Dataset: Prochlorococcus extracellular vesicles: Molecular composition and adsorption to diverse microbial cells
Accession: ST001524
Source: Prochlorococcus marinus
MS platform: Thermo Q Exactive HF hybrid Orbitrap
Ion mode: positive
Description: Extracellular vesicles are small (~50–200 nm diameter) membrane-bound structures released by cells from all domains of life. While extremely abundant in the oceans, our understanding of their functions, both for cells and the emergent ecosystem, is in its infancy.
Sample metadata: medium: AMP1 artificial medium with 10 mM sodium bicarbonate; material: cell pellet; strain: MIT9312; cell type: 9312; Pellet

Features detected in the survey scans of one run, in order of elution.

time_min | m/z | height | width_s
9.85 | 611.054 | 1.1e5 | 34
9.85 | 549.064 | 1.1e5 | 24
9.85 | 449.048 | 1.0e5 | 28
9.85 | 416.556 | 8.4e4 | 12
9.85 | 394.047 | 8.1e4 | 10
9.85 | 761.026 | 7.3e4 | 5
9.85 | 388.117 | 6.5e4 | 19
9.85 | 610.184 | 6.0e4 | 128
9.85 | 711.569 | 5.8e4 | 12
9.85 | 172.991 | 5.6e4 | 34
9.85 | 209.981 | 5.6e4 | 37
9.87 | 211.984 | 1.2e5 | 57
9.87 | 722.015 | 8.1e4 | 10
9.87 | 548.066 | 5.9e4 | 5
9.87 | 659.065 | 5.3e4 | 5
9.89 | 198.004 | 5.3e5 | 59
9.89 | 152.983 | 2.9e5 | 61
9.89 | 156.984 | 2.5e5 | 58
9.89 | 239.037 | 9.5e4 | 46
9.89 | 212.020 | 7.9e4 | 48
9.89 | 243.226 | 7.1e4 | 17
9.89 | 156.978 | 6.7e4 | 37
9.90 | 196.083 | 3.3e5 | 12
9.90 | 154.980 | 2.3e5 | 59
9.90 | 222.099 | 2.0e5 | 12
9.90 | 209.987 | 1.8e5 | 65
9.90 | 185.031 | 1.1e5 | 16
9.90 | 203.103 | 7.4e4 | 13
9.90 | 378.133 | 7.3e4 | 8
9.90 | 168.088 | 7.3e4 | 19
9.90 | 241.106 | 6.4e4 | 9
9.92 | 289.929 | 4.0e5 | 13
9.92 | 287.932 | 2.6e5 | 9
9.92 | 422.186 | 1.3e5 | 8
9.92 | 275.956 | 1.2e5 | 8
9.92 | 293.931 | 8.4e4 | 8
9.92 | 279.950 | 5.6e4 | 10
9.93 | 141.006 | 3.7e5 | 43
9.93 | 198.965 | 3.2e5 | 8
9.93 | 294.885 | 2.1e5 | 8
9.93 | 292.888 | 1.5e5 | 6
9.93 | 277.953 | 1.3e5 | 8
9.93 | 202.041 | 1.1e5 | 32
9.93 | 80.948 | 9.1e4 | 20
9.93 | 203.043 | 8.0e4 | 8
9.93 | 293.923 | 6.9e4 | 7
9.93 | 159.017 | 6.6e4 | 13
9.93 | 478.119 | 5.4e4 | 8
9.95 | 200.962 | 2.5e5 | 8
9.95 | 161.033 | 1.7e5 | 9
9.95 | 217.894 | 8.7e4 | 8
9.95 | 202.959 | 7.1e4 | 8
9.95 | 532.070 | 6.4e4 | 5
9.95 | 534.067 | 6.3e4 | 5
9.95 | 163.030 | 6.2e4 | 9
9.96 | 496.105 | 2.5e5 | 7
9.96 | 257.989 | 2.2e5 | 8
9.96 | 186.028 | 1.8e5 | 43
9.96 | 215.897 | 8.1e4 | 7
9.96 | 317.196 | 7.9e4 | 15
9.96 | 311.068 | 7.5e4 | 11
9.96 | 490.101 | 6.8e4 | 7
9.96 | 177.965 | 6.2e4 | 4
9.96 | 575.094 | 6.2e4 | 5
9.98 | 292.014 | 6.0e5 | 43
9.98 | 268.014 | 3.9e5 | 21
9.98 | 259.987 | 2.2e5 | 8
9.98 | 198.997 | 1.7e5 | 13
9.98 | 189.123 | 1.2e5 | 11
9.98 | 235.143 | 1.1e5 | 13
9.98 | 187.144 | 8.6e4 | 28
9.98 | 313.996 | 8.1e4 | 15
9.98 | 241.025 | 7.6e4 | 12
9.98 | 256.987 | 6.7e4 | 7
9.98 | 400.244 | 6.5e4 | 31
10.00 | 163.098 | 2.8e5 | 250
10.00 | 338.342 | 1.4e5 | 46
10.00 | 454.134 | 8.5e4 | 6
10.00 | 223.977 | 8.4e4 | 21
10.00 | 258.953 | 5.9e4 | 4
10.01 | 242.021 | 2.1e5 | 14
10.01 | 175.098 | 1.7e5 | 142
10.01 | 164.093 | 1.4e5 | 123
10.01 | 187.108 | 9.4e4 | 45
10.01 | 223.192 | 8.8e4 | 46
10.01 | 127.039 | 7.8e4 | 11
10.01 | 165.077 | 6.6e4 | 42
10.01 | 256.955 | 5.9e4 | 7
10.01 | 272.970 | 5.5e4 | 66
10.01 | 238.093 | 5.4e4 | 10
10.03 | 101.108 | 2.6e5 | 94
10.03 | 85.040 | 1.7e5 | 119
10.03 | 165.064 | 1.0e5 | 18
10.03 | 186.124 | 8.0e4 | 113
10.03 | 157.049 | 8.0e4 | 12
10.03 | 112.062 | 7.4e4 | 28
10.03 | 188.054 | 6.9e4 | 29
10.03 | 102.092 | 6.9e4 | 119
10.03 | 182.996 | 6.7e4 | 16
10.03 | 144.081 | 6.5e4 | 19
